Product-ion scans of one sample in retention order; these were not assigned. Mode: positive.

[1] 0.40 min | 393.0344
110.975 / 3; 138.970 / 8; 156.981 / 100; 157.984 / 5; 174.992 / 84; 175.995 / 4; 193.002 / 46; 211.012 / 5; 256.997 / 5; 275.007 / 26; 293.018 / 10

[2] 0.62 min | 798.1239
135.004 / 4; 142.064 / 3; 159.092 / 25; 160.076 / 100; 161.077 / 6; 177.103 / 87; 178.104 / 12; 622.030 / 7; 623.021 / 5

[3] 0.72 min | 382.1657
84.960 / 7; 138.021 / 6; 156.033 / 10; 174.045 / 9; 184.028 / 90; 185.030 / 5; 202.039 / 100; 203.041 / 6; 220.049 / 39; 283.096 / 19; 301.107 / 5

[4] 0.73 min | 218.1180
100.077 / 4; 119.050 / 6; 122.057 / 100; 128.056 / 15; 132.044 / 4; 137.060 / 48; 138.023 / 8; 146.066 / 31; 156.010 / 8; 156.033 / 25; 158.058 / 7; 174.046 / 19; 175.087 / 3; 192.055 / 3

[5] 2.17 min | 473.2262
116.072 / 10; 195.077 / 57; 196.080 / 12; 213.088 / 7; 223.072 / 100; 224.072 / 17; 232.146 / 4; 294.142 / 17; 322.138 / 8

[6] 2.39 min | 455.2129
122.061 / 7; 132.065 / 13; 179.081 / 5; 195.076 / 75; 196.080 / 10; 223.071 / 100; 224.071 / 8; 232.143 / 9; 294.150 / 6; 322.144 / 5; 323.137 / 6; 408.225 / 4

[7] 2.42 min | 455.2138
70.067 / 7; 116.072 / 9; 132.066 / 8; 155.081 / 5; 167.082 / 8; 175.108 / 12; 195.076 / 89; 196.079 / 13; 203.102 / 10; 213.086 / 6; 223.071 / 100; 224.078 / 23; 232.126 / 7; 294.141 / 7; 359.194 / 7

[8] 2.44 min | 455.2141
116.070 / 13; 179.081 / 3; 195.077 / 67; 196.080 / 6; 213.089 / 3; 223.072 / 100; 224.074 / 13; 232.145 / 4; 294.145 / 12; 322.141 / 9

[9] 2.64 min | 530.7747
72.082 / 6; 84.044 / 5; 101.071 / 8; 115.085 / 4; 120.081 / 100; 121.084 / 8; 129.068 / 4; 129.104 / 5; 147.114 / 5; 159.078 / 6; 187.071 / 4; 198.126 / 7; 215.100 / 3; 219.150 / 51; 220.152 / 9; 226.120 / 19; 227.122 / 5; 240.138 / 4; 243.142 / 4; 247.145 / 9; 257.132 / 4; 257.163 / 8; 258.145 / 20; 275.174 / 11; 315.130 / 7; 326.184 / 3; 337.148 / 4; 354.178 / 9; 362.170 / 8; 372.192 / 4; 385.221 / 5; 386.205 / 5; 465.249 / 6; 483.256 / 5; 500.285 / 38; 501.284 / 13

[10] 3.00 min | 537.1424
205.017 / 76; 206.021 / 7; 223.028 / 100; 224.032 / 11; 241.038 / 85; 242.042 / 9; 259.049 / 14; 371.080 / 61; 372.084 / 12; 389.092 / 8

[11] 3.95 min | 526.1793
70.068 / 3; 369.177 / 4; 387.185 / 10; 405.198 / 8; 423.209 / 5; 467.139 / 6; 485.151 / 50; 486.157 / 14; 487.151 / 3; 503.162 / 100; 504.168 / 22; 505.166 / 8; 521.170 / 6; 522.168 / 4

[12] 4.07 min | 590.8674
86.097 / 5; 120.080 / 3; 130.086 / 4; 136.078 / 3; 157.133 / 5; 226.116 / 4; 255.066 / 23; 256.076 / 5; 282.026 / 4; 293.015 / 8; 298.142 / 4; 311.026 / 10; 329.031 / 10; 335.010 / 3; 337.106 / 100; 338.108 / 26; 339.018 / 56; 339.112 / 3; 340.022 / 6; 353.013 / 7; 355.158 / 4; 357.030 / 60; 358.032 / 7

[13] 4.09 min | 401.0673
81.071 / 5; 87.098 / 3; 95.084 / 3; 105.070 / 4; 107.086 / 4; 121.101 / 8; 133.106 / 5; 137.024 / 4; 144.104 / 4; 161.133 / 5; 163.147 / 28; 164.152 / 3; 181.157 / 3; 189.020 / 6; 199.078 / 5; 207.033 / 9; 208.033 / 4; 225.044 / 5; 232.118 / 5; 255.067 / 100; 256.071 / 14; 274.039 / 37; 283.046 / 22; 293.011 / 18; 294.016 / 4; 311.022 / 33; 312.031 / 9; 325.199 / 4; 329.031 / 34; 330.038 / 8; 339.019 / 4; 347.035 / 4; 375.118 / 3; 398.252 / 6

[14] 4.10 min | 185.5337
84.962 / 6; 118.041 / 16; 136.014 / 6; 137.020 / 8; 147.010 / 41; 149.019 / 4; 152.062 / 17; 153.069 / 8; 156.015 / 35; 160.028 / 5; 165.020 / 45; 169.068 / 7; 170.071 / 7; 174.027 / 100; 181.066 / 34; 183.031 / 11

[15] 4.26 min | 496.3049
95.085 / 6; 124.072 / 6; 133.067 / 6; 135.118 / 6; 184.073 / 100; 185.077 / 9; 187.116 / 6; 380.283 / 5; 383.172 / 5; 478.310 / 6; 494.320 / 6

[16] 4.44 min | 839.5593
86.095 / 4; 185.129 / 4; 199.181 / 7; 215.139 / 28; 216.143 / 4; 227.177 / 11; 286.177 / 27; 298.210 / 9; 310.213 / 10; 328.223 / 24; 329.228 / 4; 371.264 / 8; 381.251 / 16; 382.260 / 4; 399.259 / 56; 400.263 / 13; 411.298 / 7; 423.298 / 17; 431.279 / 10; 441.308 / 11; 442.314 / 4; 467.326 / 4; 484.351 / 15; 494.335 / 31; 495.338 / 7; 512.344 / 100; 513.348 / 28; 514.350 / 5; 580.408 / 4; 597.427 / 5; 607.415 / 19; 608.425 / 8; 625.428 / 56; 626.432 / 19; 627.430 / 4; 839.559 / 6

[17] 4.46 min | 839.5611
157.136 / 6; 215.139 / 46; 227.175 / 17; 268.166 / 9; 286.176 / 27; 287.182 / 5; 298.211 / 14; 310.214 / 12; 328.224 / 33; 345.159 / 7; 371.233 / 6; 371.271 / 14; 372.264 / 7; 381.256 / 13; 383.298 / 6; 399.262 / 58; 400.264 / 15; 411.296 / 11; 423.299 / 18; 441.302 / 10; 468.317 / 7; 484.345 / 13; 494.335 / 40; 495.340 / 6; 512.345 / 100; 513.351 / 29; 524.369 / 5; 580.403 / 9; 581.423 / 6; 597.431 / 12; 607.418 / 22; 608.419 / 9; 625.429 / 45; 626.433 / 16; 627.441 / 5; 839.552 / 6

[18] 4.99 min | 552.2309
121.102 / 3; 135.118 / 4; 147.117 / 4; 149.135 / 4; 201.167 / 3; 215.183 / 3; 337.255 / 3; 357.277 / 5; 393.211 / 10; 395.227 / 84; 396.231 / 21; 397.231 / 5; 411.220 / 13; 413.178 / 4; 413.239 / 100; 414.240 / 25; 415.245 / 5; 417.236 / 3; 429.230 / 5; 431.247 / 35; 432.251 / 11; 491.175 / 4; 493.194 / 84; 494.194 / 21; 495.196 / 7; 511.203 / 64; 512.208 / 26; 513.204 / 7; 528.231 / 5; 529.209 / 4; 549.338 / 4; 550.341 / 3

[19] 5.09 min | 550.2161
93.069 / 5; 394.209 / 4; 411.222 / 37; 412.233 / 8; 429.230 / 34; 430.235 / 6; 431.235 / 5; 447.241 / 75; 448.248 / 19; 449.255 / 5; 463.238 / 4; 465.251 / 4; 466.261 / 4; 467.264 / 4; 509.189 / 42; 510.192 / 15; 511.195 / 9; 527.199 / 100; 528.205 / 34; 529.202 / 10; 545.205 / 31; 546.214 / 12; 547.326 / 8; 548.375 / 4

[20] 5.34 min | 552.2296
95.087 / 4; 136.922 / 4; 149.132 / 4; 161.132 / 4; 163.149 / 6; 175.148 / 3; 201.163 / 6; 349.059 / 4; 357.278 / 6; 395.227 / 79; 396.228 / 15; 413.237 / 90; 414.240 / 21; 429.123 / 4; 431.247 / 27; 432.253 / 10; 449.258 / 5; 475.180 / 3; 493.194 / 100; 494.195 / 29; 495.192 / 10; 511.205 / 89; 512.206 / 23; 513.206 / 7; 529.214 / 47; 530.222 / 11; 531.215 / 3

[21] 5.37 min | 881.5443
337.254 / 5; 339.268 / 7; 355.263 / 100; 356.266 / 27; 357.280 / 56; 358.282 / 16; 373.274 / 79; 374.279 / 19; 375.284 / 4; 389.269 / 3; 391.288 / 4

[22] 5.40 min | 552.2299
357.279 / 11; 358.285 / 4; 395.227 / 76; 396.229 / 17; 397.234 / 4; 413.237 / 100; 414.240 / 19; 415.241 / 3; 431.247 / 33; 432.246 / 7; 449.257 / 6; 493.194 / 76; 494.198 / 22; 495.195 / 8; 511.203 / 100; 512.207 / 29; 513.206 / 7; 529.214 / 89; 530.217 / 22; 531.213 / 9; 547.224 / 21; 548.229 / 8

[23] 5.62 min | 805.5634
411.250 / 9; 412.253 / 5; 413.267 / 100; 414.275 / 33; 414.294 / 34; 415.282 / 36; 416.286 / 7; 432.311 / 3

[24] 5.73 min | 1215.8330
431.251 / 4; 437.263 / 5; 805.534 / 8; 806.528 / 3; 823.539 / 100; 824.544 / 54; 825.545 / 13; 826.546 / 4; 841.552 / 16; 842.558 / 7; 1215.829 / 6

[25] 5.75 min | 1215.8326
823.540 / 100; 824.544 / 52; 825.547 / 14; 826.545 / 3

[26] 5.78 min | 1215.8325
435.247 / 8; 819.508 / 17; 820.511 / 20; 821.523 / 100; 822.528 / 58; 823.539 / 67; 824.544 / 27; 825.540 / 12; 826.532 / 4

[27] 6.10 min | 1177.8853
339.269 / 7; 357.280 / 100; 358.283 / 31; 359.286 / 4; 375.290 / 23; 376.293 / 6; 767.583 / 4; 785.594 / 22; 786.597 / 12; 787.601 / 3

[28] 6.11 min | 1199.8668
415.283 / 100; 416.287 / 26; 417.290 / 4; 433.293 / 13; 434.298 / 3; 807.575 / 22; 808.579 / 12; 809.582 / 3

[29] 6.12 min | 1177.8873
339.269 / 14; 340.272 / 3; 357.280 / 100; 358.283 / 54; 359.286 / 7; 375.290 / 36; 376.293 / 10; 393.300 / 4; 767.583 / 6; 768.586 / 3; 785.593 / 27; 786.596 / 15; 787.600 / 4

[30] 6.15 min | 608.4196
215.181 / 5; 221.156 / 4; 261.187 / 5; 321.258 / 3; 339.269 / 6; 355.263 / 6; 357.280 / 100; 358.281 / 29; 359.288 / 4; 402.261 / 7; 402.763 / 3; 403.266 / 3; 410.260 / 9; 410.760 / 3; 411.267 / 7; 413.235 / 6; 429.233 / 21; 430.236 / 7; 431.247 / 26; 432.249 / 6; 447.241 / 28; 448.249 / 8; 449.258 / 28; 450.261 / 6; 465.254 / 7; 467.269 / 10; 468.272 / 3

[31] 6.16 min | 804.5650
357.279 / 26; 358.282 / 8; 413.267 / 100; 414.270 / 27; 415.282 / 90; 416.286 / 17; 433.292 / 12; 608.417 / 3

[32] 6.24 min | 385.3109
85.029 / 100; 86.033 / 4; 95.087 / 6; 107.082 / 3; 109.102 / 4; 123.117 / 3; 129.079 / 4; 136.919 / 4; 137.133 / 4; 144.104 / 20; 145.105 / 4; 151.147 / 8; 159.115 / 8; 171.119 / 4; 213.164 / 4; 227.180 / 3; 239.179 / 4; 295.250 / 6; 327.255 / 25; 328.255 / 7; 349.290 / 5; 367.302 / 8

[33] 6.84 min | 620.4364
269.934 / 3; 287.945 / 4; 289.941 / 4; 329.961 / 3; 331.956 / 12; 351.959 / 11; 352.943 / 4; 353.957 / 3; 371.970 / 4; 373.964 / 4; 393.972 / 21; 395.963 / 4; 411.979 / 3; 413.977 / 16; 415.972 / 14; 416.958 / 3; 455.989 / 21; 457.981 / 4; 475.996 / 20; 477.990 / 31; 478.984 / 4; 540.006 / 100; 541.009 / 10; 558.016 / 32; 559.018 / 4

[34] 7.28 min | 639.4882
283.266 / 3; 321.214 / 18; 322.217 / 4; 339.222 / 86; 340.224 / 21; 341.206 / 3; 343.214 / 4; 357.231 / 100; 358.236 / 16; 375.241 / 44; 376.239 / 5; 639.488 / 26

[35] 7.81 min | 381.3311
111.037 / 26; 113.018 / 6; 127.032 / 9; 129.047 / 20; 131.028 / 6; 145.044 / 17; 285.167 / 4; 347.288 / 9; 363.320 / 14; 365.305 / 9; 381.330 / 100

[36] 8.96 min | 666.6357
121.013 / 13; 171.016 / 8; 283.261 / 5; 309.283 / 8; 311.295 / 100; 312.298 / 20; 313.303 / 6; 666.636 / 38

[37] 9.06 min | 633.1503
73.046 / 2; 149.046 / 3; 223.064 / 3; 224.063 / 2; 225.049 / 3; 227.035 / 1; 267.003 / 1; 267.998 / 2; 268.991 / 2; 270.997 / 1; 281.051 / 1; 282.052 / 2; 283.050 / 1; 283.263 / 2; 285.009 / 3; 286.009 / 2; 287.010 / 3; 299.063 / 3; 300.060 / 3; 301.059 / 4; 302.059 / 1; 311.295 / 1; 341.014 / 1; 343.010 / 1; 355.070 / 8; 356.070 / 6; 357.069 / 13; 358.071 / 3; 359.029 / 2; 360.037 / 1; 361.029 / 2; 373.099 / 3; 374.091 / 1; 431.090 / 2; 631.570 / 1; 633.151 / 100

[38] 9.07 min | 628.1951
73.047 / 7; 149.045 / 6; 167.055 / 6; 207.031 / 5; 223.064 / 51; 224.065 / 11; 225.044 / 15; 226.042 / 4; 267.000 / 16; 268.000 / 6; 268.995 / 3; 281.052 / 16; 282.053 / 4; 285.009 / 28; 286.009 / 6; 297.083 / 5; 298.082 / 4; 299.062 / 29; 300.062 / 8; 301.060 / 7; 341.015 / 9; 342.016 / 3; 355.070 / 100; 356.071 / 32; 357.069 / 20; 358.066 / 4; 359.028 / 16; 360.032 / 7; 361.026 / 3; 371.100 / 17; 372.101 / 10; 373.089 / 4; 429.089 / 7

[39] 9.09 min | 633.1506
223.062 / 4; 224.063 / 3; 225.058 / 4; 226.067 / 3; 227.038 / 3; 267.996 / 2; 283.056 / 3; 283.264 / 6; 285.011 / 6; 287.010 / 5; 299.072 / 5; 301.058 / 2; 302.058 / 3; 304.019 / 2; 311.293 / 4; 343.016 / 3; 355.071 / 7; 356.068 / 7; 357.069 / 9; 358.074 / 4; 431.090 / 2; 633.150 / 100

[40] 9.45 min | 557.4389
80.947 / 4; 184.893 / 7; 281.266 / 5; 282.280 / 6; 311.290 / 5; 557.437 / 100

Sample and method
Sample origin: Acinonyx jubatus
Instrument: maXis
Method: C18 UHPLC, maXis Q-TOF, positive mode
Extract: 50% methanol
Material: feces
Treatment: beef-only diet
Dataset: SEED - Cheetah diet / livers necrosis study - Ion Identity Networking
